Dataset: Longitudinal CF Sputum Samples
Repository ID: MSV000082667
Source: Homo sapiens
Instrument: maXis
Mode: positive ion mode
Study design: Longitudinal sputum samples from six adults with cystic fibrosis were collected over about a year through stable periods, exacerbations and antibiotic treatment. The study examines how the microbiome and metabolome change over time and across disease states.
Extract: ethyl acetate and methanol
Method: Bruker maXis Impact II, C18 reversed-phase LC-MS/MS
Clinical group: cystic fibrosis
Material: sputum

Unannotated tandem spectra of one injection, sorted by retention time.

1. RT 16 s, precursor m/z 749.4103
BEGIN PEAKS
* 591.3354|1000
* 749.4067|850
* 592.3343|307
* 158.0966|264
* 573.3241|213
* 116.0922|86
* 434.2460|74
* 593.3403|64
* 83.0414|54
* 398.2351|43
* 574.3303|40
* 201.9042|40
* 746.1938|38
* 689.1213|31
* 747.2042|28
* 416.2320|27
* 220.0331|26
* 746.2516|25
* 179.9844|25
* 360.9508|25
* 572.1584|25
* 518.1124|24
* 690.1118|24
* 735.0955|23
* 489.0936|23
* 276.1295|23
END PEAKS

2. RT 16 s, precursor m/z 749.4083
BEGIN PEAKS
* 591.3354|1000
* 749.4077|856
* 592.3367|307
* 158.0965|182
* 116.0926|159
* 573.3253|120
* 574.3253|71
* 83.0406|60
* 593.3367|60
* 434.2512|48
* 127.0608|38
* 398.2336|37
* 185.9341|33
* 416.2453|33
* 747.1852|32
* 116.0541|24
* 575.3206|22
* 746.1707|21
* 600.2213|21
* 410.0563|20
* 207.0239|20
* 388.0590|18
* 589.3250|18
* 236.0054|18
* 592.4269|18
* 690.1113|17
* 516.1409|17
* 147.0942|16
* 536.1012|16
* 198.0515|16
* 557.0669|16
* 573.9858|16
END PEAKS

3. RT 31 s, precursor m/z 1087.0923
BEGIN PEAKS
* 922.0108|1000
* 166.0872|160
* 923.0143|141
* 921.9270|30
END PEAKS

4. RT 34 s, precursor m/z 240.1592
BEGIN PEAKS
* 148.0761|1000
* 121.0680|788
* 133.0539|712
* 130.0668|676
* 91.0575|412
* 103.0571|295
* 93.0737|189
* 120.0841|183
* 118.0678|147
* 122.0717|139
* 131.0699|123
* 131.0523|119
* 149.0822|100
* 77.0441|85
* 117.0590|81
* 80.0536|78
* 146.0600|75
* 119.0498|63
* 136.0771|62
* 134.0572|51
* 92.0614|51
* 147.0691|51
* 107.0512|50
* 105.0607|45
* 119.0737|42
* 132.0517|39
* 94.0668|38
* 104.0598|31
* 106.0677|28
* 95.0512|27
END PEAKS

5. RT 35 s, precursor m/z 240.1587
BEGIN PEAKS
* 148.0763|1000
* 121.0664|736
* 91.0582|577
* 130.0673|520
* 133.0548|451
* 103.0576|333
* 120.0840|250
* 93.0723|246
* 131.0495|147
* 122.0698|146
* 134.0557|117
* 117.0616|110
* 149.0812|106
* 118.0692|90
* 104.0535|89
* 131.0686|88
* 107.0512|70
* 147.0679|62
* 81.0363|54
* 84.0875|52
* 94.0685|52
* 110.0728|51
* 146.0603|49
* 102.0471|47
* 80.0533|46
* 135.0695|41
* 119.0701|40
* 150.0792|40
END PEAKS

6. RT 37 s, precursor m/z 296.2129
BEGIN PEAKS
* 120.0827|1000
* 158.1190|732
* 116.0731|485
* 244.1661|376
* 187.1434|320
* 136.0771|299
* 147.1132|292
* 129.1037|261
* 98.0998|249
* 116.1102|198
* 110.0743|179
* 130.0886|176
* 296.2136|174
* 84.0850|170
* 84.0488|169
* 225.1460|168
* 121.1025|168
* 169.1330|156
* 142.1240|147
* 274.2011|137
* 166.0872|131
* 174.1469|111
* 156.1381|110
* 238.1749|110
* 186.1512|109
* 86.0996|107
* 112.0909|106
* 231.1142|103
* 103.0563|102
* 141.1272|100
* 179.1434|97
* 123.1179|94
* 159.1207|92
* 112.1160|90
* 165.0537|89
* 88.0796|88
END PEAKS

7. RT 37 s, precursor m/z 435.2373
BEGIN PEAKS
* 203.1031|1000
* 188.0716|820
* 231.0980|708
* 244.1652|570
* 325.1849|364
* 129.1055|256
* 341.1804|236
* 231.1693|225
* 396.2205|223
* 358.2057|209
* 155.0825|190
* 205.1017|183
* 185.0924|174
* 211.1460|171
* 189.0816|169
* 110.0728|160
* 232.1000|160
* 140.0704|157
* 201.1229|146
* 226.1542|140
* 168.0669|135
* 183.1489|133
* 116.0727|132
* 143.1170|121
* 169.0975|115
* 313.1874|113
* 101.0737|113
* 201.0859|105
* 173.0922|103
* 215.1391|100
* 187.1075|98
* 171.1122|97
* 229.1562|97
* 195.0784|97
* 159.0782|96
* 213.0862|96
END PEAKS

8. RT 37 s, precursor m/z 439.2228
BEGIN PEAKS
* 215.1376|1000
* 354.1700|477
* 110.0742|393
* 129.1050|292
* 213.0839|259
* 143.1216|241
* 354.6707|230
* 209.1026|218
* 199.1086|216
* 235.1083|215
* 356.1471|212
* 308.1706|190
* 187.1081|190
* 249.0990|187
* 169.0983|184
* 201.1219|164
* 195.0812|159
* 436.2623|152
* 227.1028|146
* 141.1036|145
* 267.1085|142
* 216.1439|142
* 230.1117|142
* 240.1332|133
* 155.0832|132
* 352.1979|126
* 419.2304|116
* 86.1007|116
* 298.1416|114
* 252.1383|114
* 424.1505|113
* 426.2328|107
* 324.1611|106
* 159.0780|105
* 120.0811|104
* 229.1585|101
END PEAKS

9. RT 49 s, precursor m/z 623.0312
BEGIN PEAKS
* 623.0312|1000
* 540.0018|697
* 477.9901|229
* 475.9908|190
* 129.1017|185
END PEAKS

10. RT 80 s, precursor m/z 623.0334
BEGIN PEAKS
* 540.0043|1000
* 623.0319|972
* 477.9926|346
* 475.9930|279
* 393.9665|240
* 331.9557|225
* 455.9965|175
* 443.8251|153
* 413.9774|150
* 457.9805|150
* 394.9674|142
* 309.9160|124
* 290.0084|122
* 169.1155|111
* 319.0954|109
* 291.9362|106
* 415.9651|106
* 541.0043|106
* 178.0590|105
* 472.9346|103
* 329.9583|100
* 395.9782|97
* 166.0613|96
* 157.0474|93
* 379.1279|90
* 478.9822|88
* 527.1534|86
* 230.0743|85
* 173.0739|81
* 414.9610|80
* 415.9972|80
* 208.9691|79
* 531.1064|79
* 248.9910|78
* 330.9457|77
* 486.8162|75
END PEAKS

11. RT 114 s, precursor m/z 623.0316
BEGIN PEAKS
* 623.0336|1000
* 540.0048|841
* 558.0198|419
* 455.9894|307
* 477.9854|285
* 331.9623|214
* 475.9938|183
* 329.9581|155
* 413.9882|143
* 274.9270|121
* 311.9453|121
* 125.9990|111
* 542.0121|109
* 248.9753|107
* 442.7904|106
* 291.9387|104
* 398.0857|103
* 519.9908|101
* 569.1404|93
* 245.9318|90
* 327.9572|87
* 396.9586|87
* 415.9786|85
* 448.5172|85
* 349.9644|84
* 400.9252|81
* 479.0341|76
* 541.0070|75
* 269.9819|73
* 290.9286|71
* 380.0501|68
* 391.9711|68
* 250.9698|67
* 266.9322|67
* 430.0285|67
* 558.2917|67
END PEAKS

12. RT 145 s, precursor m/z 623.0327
BEGIN PEAKS
* 623.0287|1000
* 540.0058|973
* 475.9975|532
* 455.9790|415
* 393.9752|411
* 558.0176|295
* 274.9315|219
* 239.1078|199
* 476.9822|186
* 353.9591|170
* 322.1468|167
* 541.0555|163
* 423.8960|157
* 201.1300|156
* 331.9685|153
* 446.8219|153
* 272.9385|150
* 601.3302|143
* 246.9793|141
* 246.9291|138
* 164.9258|137
* 288.9289|137
* 456.1355|135
* 477.9917|135
* 189.9621|134
* 243.9538|134
* 157.0616|133
* 411.0174|128
* 250.9035|127
* 528.2542|122
* 125.9936|120
* 164.9656|120
* 227.9926|120
* 478.9947|117
* 375.9514|115
* 102.0569|114
END PEAKS

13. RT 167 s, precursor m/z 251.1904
BEGIN PEAKS
* 129.1051|1000
* 84.0862|976
* 241.1255|175
* 175.1207|158
* 112.0908|125
* 226.1412|123
* 197.1645|119
* 130.1039|115
* 152.1107|107
* 243.1719|105
* 147.1136|95
* 207.1546|89
* 85.0477|88
* 152.1389|85
* 223.1148|85
* 136.0823|79
* 184.1095|77
* 155.0869|75
* 86.0982|73
* 181.1330|73
* 145.0661|71
* 149.0586|70
* 138.0682|68
* 156.0773|66
* 101.1111|65
* 85.0870|62
* 171.1557|62
* 114.1043|62
* 180.9108|62
* 213.0913|62
* 143.0873|61
* 127.0857|60
* 172.0612|60
* 210.0962|60
* 146.0451|59
* 167.0885|58
END PEAKS

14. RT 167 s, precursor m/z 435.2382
BEGIN PEAKS
* 203.1028|1000
* 231.0989|736
* 140.0708|270
* 173.0929|270
* 358.2059|261
* 136.0766|257
* 110.0728|242
* 102.0589|238
* 244.1651|232
* 175.0905|225
* 341.1825|223
* 233.1102|215
* 157.1036|213
* 185.0914|207
* 402.1877|186
* 325.2010|172
* 159.0736|167
* 213.0872|162
* 229.1176|162
* 399.1721|157
* 168.0668|154
* 120.0822|152
* 221.0892|142
* 392.1598|141
* 423.1831|138
* 396.2375|136
* 264.1737|135
* 231.1622|134
* 243.1281|131
* 249.1057|129
* 302.1313|129
* 157.1329|128
* 243.1011|126
* 244.1196|123
* 170.0484|123
* 198.1446|122
END PEAKS

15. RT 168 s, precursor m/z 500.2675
BEGIN PEAKS
* 129.1041|1000
* 222.1236|391
* 110.0741|382
* 369.1736|335
* 197.1305|326
* 243.1346|317
* 498.3037|298
* 240.1397|263
* 280.1725|161
* 399.2305|150
* 215.1397|136
* 352.1717|120
* 201.1229|115
* 254.1507|110
* 217.1142|104
* 132.1143|102
* 286.1416|97
* 187.1067|96
* 102.0587|95
* 129.0679|95
* 260.1973|95
* 142.1032|92
* 115.0878|90
* 120.0797|90
* 196.1496|90
* 141.0491|89
* 279.1466|89
* 373.6819|88
* 221.1298|85
* 187.0738|82
* 252.1030|82
* 184.0670|82
* 332.1500|82
* 173.0932|81
* 256.1262|81
* 113.0745|79
END PEAKS

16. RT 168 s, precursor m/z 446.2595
BEGIN PEAKS
* 219.1334|1000
* 203.1038|518
* 173.1253|447
* 182.0793|418
* 188.1023|418
* 129.1011|411
* 187.1425|398
* 86.1038|355
* 270.1399|347
* 132.1044|341
* 165.0552|324
* 120.0844|300
* 136.0810|294
* 170.0591|281
* 243.1288|272
* 147.1146|269
* 229.1584|254
* 141.1083|243
* 202.0775|239
* 382.1768|239
* 331.2090|230
* 267.1446|221
* 315.1641|220
* 365.7122|217
* 197.1272|199
* 444.2892|199
* 213.0854|198
* 215.1373|190
* 173.0574|189
* 201.1235|189
* 216.1408|186
* 428.2463|185
* 227.1144|182
* 358.1701|180
* 367.1584|180
* 363.1654|176
END PEAKS

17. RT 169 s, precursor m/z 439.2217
BEGIN PEAKS
* 215.1382|1000
* 354.1687|707
* 143.1199|605
* 396.1512|408
* 356.1421|402
* 267.1068|397
* 352.1929|270
* 199.1076|218
* 221.1057|214
* 120.0825|197
* 354.6757|181
* 378.1386|177
* 171.1147|173
* 110.0735|159
* 424.1447|151
* 227.1018|134
* 136.0789|122
* 235.1200|120
* 212.0999|114
* 129.1035|113
* 308.1582|110
* 312.1296|103
* 207.1140|102
* 355.1705|99
* 181.1117|98
* 256.0900|98
* 210.0821|97
* 173.1310|97
* 156.0824|94
* 362.1645|94
* 331.1660|92
* 226.1566|89
* 245.1717|89
* 299.3752|88
* 296.0856|87
* 200.1385|85
END PEAKS

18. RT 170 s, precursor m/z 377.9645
BEGIN PEAKS
* 129.1030|1000
* 130.0888|589
* 321.1734|573
* 110.0749|499
* 86.1012|476
* 147.1143|476
* 120.0838|349
* 84.0839|310
* 201.1255|302
* 136.0809|281
* 241.1328|276
* 343.1296|271
* 258.1556|263
* 175.1199|235
* 234.1427|217
* 221.1109|214
* 272.1709|210
* 159.1148|207
* 230.1127|202
* 235.1077|194
* 286.1395|184
* 237.1331|176
* 199.1076|175
* 183.1109|169
* 213.0817|169
* 310.1707|165
* 323.0960|151
* 127.0953|149
* 166.0481|148
* 371.1965|143
* 300.0579|139
* 221.1377|138
* 217.1340|136
* 336.1693|136
* 167.0886|128
* 200.1043|126
END PEAKS

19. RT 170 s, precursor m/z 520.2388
BEGIN PEAKS
* 294.1775|1000
* 120.0845|724
* 129.1049|524
* 520.2388|408
* 130.0883|368
* 147.1127|368
* 229.1557|255
* 203.1026|249
* 201.1270|243
* 243.1335|188
* 259.0970|174
* 167.0839|161
* 231.1474|141
* 115.0898|138
* 263.1376|136
* 173.1311|131
* 187.0725|131
* 244.1677|130
* 110.0748|129
* 309.1545|126
* 242.1063|122
* 324.0821|118
* 231.0953|115
* 197.1264|113
* 276.1650|113
* 188.0667|110
* 241.0778|110
* 229.1163|108
* 227.0658|107
* 143.1197|103
* 215.1418|102
* 136.0826|101
* 101.1105|99
* 410.2112|99
* 237.0937|98
* 199.0498|97
END PEAKS

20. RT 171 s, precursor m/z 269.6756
BEGIN PEAKS
* 110.0733|1000
* 112.0907|210
* 225.1682|114
* 83.0643|113
* 218.0923|110
* 235.1188|110
* 123.0576|99
* 93.0499|74
* 138.1287|65
* 140.0813|62
* 143.0864|62
* 84.0844|61
* 120.0844|56
* 130.1078|56
* 96.0906|55
* 207.1145|53
* 186.1071|52
* 185.1027|50
* 259.1496|49
* 250.1348|47
* 183.1494|47
* 157.1130|45
* 212.1172|45
* 165.0801|43
* 212.1427|42
* 151.0916|40
* 226.1700|39
* 141.0932|38
* 213.1348|38
* 116.0737|37
* 175.1100|37
* 124.0611|36
* 86.0995|36
* 120.0579|36
* 82.9679|35
* 137.0923|35
END PEAKS

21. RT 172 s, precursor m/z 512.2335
BEGIN PEAKS
* 110.0737|1000
* 116.0726|641
* 215.1409|376
* 197.1262|288
* 267.1071|284
* 173.0577|242
* 217.0798|232
* 159.0804|206
* 129.1041|197
* 171.1111|196
* 239.1090|193
* 201.1315|187
* 452.2272|182
* 216.0952|179
* 439.1595|177
* 136.0792|174
* 256.1287|172
* 391.2319|169
* 282.1484|156
* 213.0940|151
* 222.1079|144
* 456.4333|139
* 277.1289|136
* 228.1321|135
* 509.2524|133
* 509.3046|133
* 507.7246|127
* 223.1488|125
* 131.0870|123
* 217.1203|122
* 349.1920|122
* 260.1636|121
* 231.1331|119
* 86.1031|118
* 510.7086|118
* 229.1140|117
END PEAKS

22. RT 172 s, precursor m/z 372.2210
BEGIN PEAKS
* 129.1036|1000
* 240.1334|281
* 173.1280|220
* 102.0585|174
* 120.0802|163
* 84.0853|134
* 197.1297|123
* 143.1168|122
* 244.1695|113
* 136.0772|108
* 260.1989|108
* 201.1246|105
* 110.0756|102
* 132.1030|101
* 129.0690|94
* 222.1206|92
* 167.0813|88
* 353.2153|87
* 253.1337|86
* 86.1010|83
* 113.0739|78
* 169.0962|75
* 230.1545|73
* 175.1189|71
* 226.1261|71
* 272.1283|69
* 253.1623|66
* 270.1485|65
* 170.1349|63
* 229.1480|63
* 352.1199|59
* 351.2025|58
* 112.1195|55
* 195.1120|55
* 231.0119|54
* 241.0792|54
END PEAKS

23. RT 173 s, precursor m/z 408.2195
BEGIN PEAKS
* 129.1033|1000
* 201.1231|800
* 386.1764|662
* 217.0820|508
* 86.1009|409
* 136.0767|358
* 229.1497|315
* 357.2472|303
* 181.0600|283
* 120.0859|276
* 395.2081|267
* 110.0744|250
* 102.0597|225
* 130.1103|203
* 186.1267|198
* 286.1445|180
* 272.1367|175
* 395.7108|175
* 147.1149|167
* 240.1322|166
* 116.0722|166
* 213.0897|158
* 231.1080|155
* 200.1410|152
* 199.0770|142
* 187.0738|139
* 84.0879|136
* 205.0607|135
* 196.0681|134
* 261.0356|133
* 343.1912|129
* 368.1841|129
* 227.1012|127
* 241.1331|124
* 157.1300|124
* 218.0797|121
END PEAKS

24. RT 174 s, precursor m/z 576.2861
BEGIN PEAKS
* 576.2841|1000
* 348.1679|247
* 320.1710|90
* 110.0744|84
* 234.1402|71
* 321.1780|54
* 471.2346|46
* 129.1043|41
* 130.0883|40
* 201.1237|32
* 147.1147|32
* 229.1534|32
* 574.3116|30
* 574.2562|28
* 215.1408|26
* 349.1697|26
* 471.7392|25
* 286.1331|25
* 491.2769|24
* 567.2719|23
* 185.0963|22
* 371.1538|22
* 156.0776|20
* 457.2638|18
* 327.1244|17
* 398.1997|17
* 573.3685|17
* 329.1801|16
* 456.2364|16
* 231.1021|16
* 558.2757|16
* 216.1364|16
* 230.1176|15
* 332.1154|15
* 243.1335|15
* 550.9420|15
END PEAKS

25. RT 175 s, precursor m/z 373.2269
BEGIN PEAKS
* 129.1040|1000
* 201.1235|743
* 240.1349|331
* 132.1014|291
* 197.1296|238
* 229.1544|212
* 84.0876|175
* 173.1263|167
* 141.1019|138
* 241.1324|135
* 371.2249|130
* 243.1655|124
* 156.1059|123
* 260.1957|123
* 110.0740|117
* 258.1434|117
* 202.1288|113
* 159.0913|102
* 231.1647|97
* 373.2310|97
* 286.1390|95
* 112.0947|94
* 226.1604|93
* 86.1010|92
* 143.1177|91
* 186.1238|90
* 229.1237|90
* 130.0874|89
* 241.0769|87
* 272.1320|86
* 253.1640|86
* 120.0846|85
* 102.0575|81
* 337.1532|81
* 315.7130|78
* 222.1188|77
END PEAKS

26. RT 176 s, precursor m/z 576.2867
BEGIN PEAKS
* 576.2853|1000
* 574.3154|307
* 215.1385|218
* 229.1554|200
* 573.3327|162
* 348.1687|159
* 321.1709|121
* 320.1697|104
* 340.1699|101
* 197.1218|97
* 199.1783|90
* 229.1172|88
* 244.0897|88
* 471.2321|86
* 228.1309|84
* 560.2375|84
* 102.0564|81
* 227.1004|81
* 286.1343|80
* 213.1535|75
* 319.1398|75
* 574.7176|74
* 187.1069|73
* 314.1630|73
* 129.1042|73
* 359.1655|70
* 331.1772|69
* 574.2728|69
* 173.0956|66
* 213.0882|64
* 498.0950|63
* 273.1879|63
* 101.0733|62
* 216.1430|62
* 320.2089|62
* 443.1570|62
END PEAKS

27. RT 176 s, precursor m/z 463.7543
BEGIN PEAKS
* 215.1393|1000
* 120.0843|190
* 129.1041|181
* 243.1395|121
* 166.0871|120
* 187.1082|117
* 201.1268|107
* 197.1312|102
* 265.1573|99
* 334.0558|97
* 217.0780|97
* 297.1552|85
* 199.0756|82
* 315.1615|70
* 136.0798|67
* 110.0732|65
* 416.6779|59
* 229.1171|59
* 86.1034|58
* 376.2409|57
* 169.1005|57
* 267.1237|55
* 130.0644|51
* 346.1295|50
* 231.0742|49
* 153.9970|47
* 127.0900|46
* 256.1260|46
* 277.1181|44
* 159.0941|43
* 458.2818|42
* 173.0914|42
* 233.1470|42
* 187.1448|42
* 102.0580|41
* 373.7317|41
END PEAKS

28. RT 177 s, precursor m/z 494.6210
BEGIN PEAKS
* 456.2923|1000
* 129.1054|550
* 215.1383|489
* 201.1228|395
* 263.1354|360
* 86.1015|353
* 187.1079|346
* 457.2910|269
* 439.2629|268
* 136.0743|262
* 132.1031|255
* 197.1277|253
* 279.1391|253
* 268.1403|250
* 399.2233|246
* 169.0971|244
* 471.2589|229
* 217.1171|227
* 306.1500|197
* 324.1974|180
* 269.1582|179
* 386.1814|178
* 343.2083|175
* 110.0723|174
* 230.0753|174
* 84.0494|173
* 229.1165|162
* 215.1032|160
* 130.0906|154
* 281.1429|148
* 118.0901|141
* 244.1663|140
* 182.0819|137
* 243.1445|136
* 203.0644|132
* 189.1209|132
END PEAKS

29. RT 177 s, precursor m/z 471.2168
BEGIN PEAKS
* 256.1271|1000
* 273.1547|698
* 212.1046|608
* 229.1545|535
* 129.1034|463
* 231.0612|243
* 203.0667|231
* 345.1032|192
* 244.1278|191
* 230.1529|187
* 215.1414|180
* 244.0955|177
* 185.0571|163
* 213.0877|147
* 325.1941|145
* 240.1340|133
* 185.1257|124
* 159.0795|119
* 242.1551|114
* 84.0836|108
* 243.1362|106
* 407.1200|106
* 253.1226|102
* 327.0937|102
* 132.1051|98
* 265.1196|96
* 197.1249|94
* 229.1248|90
* 341.2110|90
* 369.2122|90
* 200.1365|89
* 203.0999|86
* 357.1760|85
* 86.0991|83
* 157.1348|79
* 212.1423|78
END PEAKS

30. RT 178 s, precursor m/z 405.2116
BEGIN PEAKS
* 129.1042|1000
* 386.1772|363
* 136.0777|362
* 120.0822|285
* 272.1352|252
* 84.0844|218
* 358.1845|214
* 130.0655|205
* 91.0572|204
* 139.0913|197
* 298.1452|183
* 127.0890|178
* 213.0881|159
* 231.0898|150
* 212.0925|148
* 132.0834|146
* 173.0942|145
* 233.1025|142
* 196.1098|136
* 264.1078|135
* 112.0788|134
* 197.1281|134
* 222.1228|134
* 110.0748|133
* 102.0570|130
* 201.1147|130
* 184.1192|126
* 86.0988|121
* 175.0741|121
* 200.1526|119
* 115.0947|114
* 235.1087|114
* 227.1077|113
* 269.1142|111
* 157.0607|111
* 241.1333|110
END PEAKS

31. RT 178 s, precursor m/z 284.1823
BEGIN PEAKS
* 120.0837|1000
* 197.1021|682
* 110.0741|620
* 214.1286|430
* 175.1215|327
* 115.0906|315
* 112.0921|216
* 155.0845|200
* 239.1180|197
* 138.0562|194
* 221.1056|176
* 103.0568|163
* 183.1509|158
* 211.1582|153
* 84.0839|151
* 237.1337|149
* 186.1294|141
* 172.1085|140
* 234.1297|140
* 141.0657|136
* 203.0539|128
* 189.0667|126
* 251.1265|126
* 211.0985|124
* 84.0996|119
* 225.1674|115
* 130.0877|114
* 86.1016|113
* 130.0519|113
* 180.0881|112
* 184.1682|111
* 278.1452|109
* 185.0906|108
* 205.0788|106
* 269.1176|106
* 93.0486|104
END PEAKS

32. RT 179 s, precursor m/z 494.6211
BEGIN PEAKS
* 129.1038|1000
* 187.1080|1000
* 215.1039|876
* 456.2874|818
* 215.1366|669
* 132.1027|636
* 229.1515|585
* 243.1372|488
* 277.1133|421
* 251.1144|406
* 197.1251|385
* 314.1719|375
* 263.1383|369
* 386.1713|360
* 175.1168|356
* 217.1244|346
* 281.1502|337
* 110.0754|317
* 186.1239|308
* 136.0813|302
* 399.2252|296
* 187.1437|284
* 244.1701|282
* 268.1308|279
* 483.2732|279
* 265.1121|274
* 200.1400|260
* 156.0799|257
* 492.2904|242
* 230.1123|238
* 217.0815|234
* 227.1691|234
* 157.0993|230
* 216.0999|228
* 141.1017|227
* 169.0975|223
END PEAKS

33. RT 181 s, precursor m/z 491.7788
BEGIN PEAKS
* 215.1395|1000
* 456.2898|858
* 187.1440|691
* 129.1047|587
* 230.1155|500
* 325.1893|483
* 244.1672|385
* 86.1005|368
* 326.1761|358
* 142.1225|345
* 243.1314|344
* 386.1759|343
* 197.1268|323
* 263.1402|313
* 87.1059|294
* 231.0945|293
* 215.1049|273
* 169.1291|262
* 216.1410|256
* 215.0836|254
* 173.1303|252
* 259.0939|247
* 213.0874|246
* 201.1257|205
* 203.1016|202
* 101.0742|196
* 260.1653|195
* 229.1536|194
* 302.1478|194
* 471.2788|193
* 236.1396|178
* 182.0811|176
* 242.1562|176
* 226.1222|172
* 482.7814|168
* 157.0821|165
END PEAKS

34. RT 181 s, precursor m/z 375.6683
BEGIN PEAKS
* 129.1052|1000
* 240.1332|451
* 185.0538|395
* 84.0859|284
* 256.1269|271
* 215.1436|247
* 201.1218|222
* 301.1191|212
* 132.1022|204
* 120.0817|191
* 86.1009|182
* 195.0912|166
* 263.1402|160
* 226.1564|157
* 230.1586|146
* 181.0598|145
* 243.1388|144
* 226.0759|137
* 130.1076|129
* 110.0734|126
* 363.1436|126
* 197.1260|124
* 227.1143|124
* 133.0652|118
* 141.1039|118
* 167.0827|114
* 286.1386|112
* 222.1199|110
* 372.2208|110
* 138.0703|109
* 159.0719|109
* 308.1732|104
* 280.1690|104
* 143.1204|103
* 260.1889|103
* 199.1093|102
END PEAKS

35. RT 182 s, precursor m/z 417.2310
BEGIN PEAKS
* 187.1444|1000
* 129.1024|429
* 215.1388|371
* 86.1006|369
* 159.0924|365
* 201.1275|333
* 110.0752|292
* 231.1702|276
* 143.1201|253
* 183.1129|239
* 197.1323|226
* 229.1535|224
* 243.1340|217
* 189.1233|203
* 158.0917|197
* 188.0700|166
* 120.0795|164
* 177.1002|164
* 254.1274|160
* 132.1043|155
* 284.1174|150
* 136.0769|147
* 187.0715|142
* 373.1754|142
* 115.0868|140
* 300.1476|137
* 304.1543|134
* 175.0900|127
* 310.1469|126
* 130.0906|122
* 185.0948|120
* 229.1155|120
* 230.1136|120
* 157.1040|119
* 118.0899|111
* 286.1690|111
END PEAKS

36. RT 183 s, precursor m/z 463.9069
BEGIN PEAKS
* 120.0822|1000
* 110.0718|666
* 215.1381|638
* 136.0777|493
* 267.1064|455
* 201.1234|448
* 235.1153|389
* 244.0899|386
* 202.0822|376
* 243.1318|374
* 174.0865|343
* 265.1512|320
* 157.0604|311
* 264.1388|293
* 279.1317|269
* 219.1304|261
* 358.1693|257
* 129.1063|250
* 247.1051|247
* 187.1071|244
* 203.0959|239
* 270.1962|233
* 242.1466|231
* 130.0500|224
* 454.2405|219
* 184.0713|218
* 298.1418|218
* 354.1743|207
* 141.1047|204
* 357.1489|202
* 216.1397|197
* 263.1384|196
* 195.0856|195
* 230.1242|195
* 197.1268|192
* 385.2128|189
END PEAKS

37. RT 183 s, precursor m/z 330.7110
BEGIN PEAKS
* 120.0836|1000
* 110.0743|706
* 215.1373|669
* 285.2015|532
* 136.0751|490
* 129.1041|477
* 174.1349|375
* 147.1131|358
* 263.1406|300
* 235.1190|282
* 229.1530|269
* 156.0758|253
* 157.1096|231
* 115.0908|222
* 149.0592|199
* 237.1223|197
* 210.1613|189
* 112.0922|185
* 86.1024|183
* 103.0575|181
* 113.0725|179
* 224.1785|176
* 186.1507|174
* 197.1224|169
* 107.0550|157
* 286.1988|155
* 269.1753|154
* 130.0861|148
* 155.1203|146
* 211.1418|146
* 173.1264|142
* 240.1275|138
* 139.0888|138
* 156.1054|135
* 175.0857|133
* 130.0603|132
END PEAKS

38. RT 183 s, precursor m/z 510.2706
BEGIN PEAKS
* 251.1501|1000
* 223.1530|567
* 216.0953|312
* 203.1027|256
* 86.1039|243
* 243.1317|243
* 136.0793|235
* 294.1833|233
* 239.1109|221
* 110.0723|220
* 215.1424|201
* 201.1241|197
* 217.0797|196
* 207.1154|196
* 185.0912|195
* 116.0743|186
* 229.1489|183
* 132.1028|172
* 120.0821|171
* 187.1451|170
* 242.1489|167
* 252.1580|162
* 166.0883|154
* 249.1143|153
* 508.2851|152
* 379.2079|151
* 265.1168|148
* 428.7310|143
* 330.1571|130
* 211.1022|122
* 258.1425|122
* 260.1572|122
* 141.0662|121
* 361.1842|119
* 414.1699|119
* 267.1252|118
END PEAKS

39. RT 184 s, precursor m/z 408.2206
BEGIN PEAKS
* 201.1228|1000
* 129.1030|430
* 386.1757|420
* 136.0773|402
* 143.1206|340
* 120.0831|293
* 229.1533|272
* 358.1774|186
* 251.0992|181
* 182.0829|174
* 215.1403|165
* 197.1278|146
* 171.1159|128
* 165.0526|115
* 86.0982|110
* 132.1035|102
* 229.1182|102
* 272.1327|101
* 138.0930|99
* 159.0913|98
* 188.0723|94
* 183.1182|91
* 141.1023|90
* 387.1676|88
* 255.1086|86
* 187.1059|83
* 376.1450|83
* 155.1193|80
* 369.2210|80
* 199.1061|80
* 189.1185|79
* 263.1339|79
* 244.1631|76
* 295.1690|75
* 240.1383|69
* 173.0917|69
END PEAKS

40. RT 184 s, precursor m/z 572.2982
BEGIN PEAKS
* 507.2660|1000
* 231.0977|984
* 129.1058|943
* 203.1015|749
* 187.1100|699
* 442.2163|672
* 416.6942|666
* 215.1373|652
* 243.1339|601
* 229.1556|582
* 228.1318|580
* 416.2059|491
* 447.2042|468
* 136.0776|458
* 328.2249|454
* 132.1055|434
* 201.1207|434
* 464.7291|420
* 442.2469|413
* 507.7651|413
* 490.2804|407
* 569.3745|397
* 465.2180|395
* 525.2600|393
* 557.2742|375
* 543.2756|360
* 252.1349|356
* 358.1599|356
* 449.2771|356
* 233.1474|354
* 369.2160|350
* 168.0674|342
* 187.1498|336
* 211.1473|326
* 521.2675|324
* 185.1670|314
END PEAKS
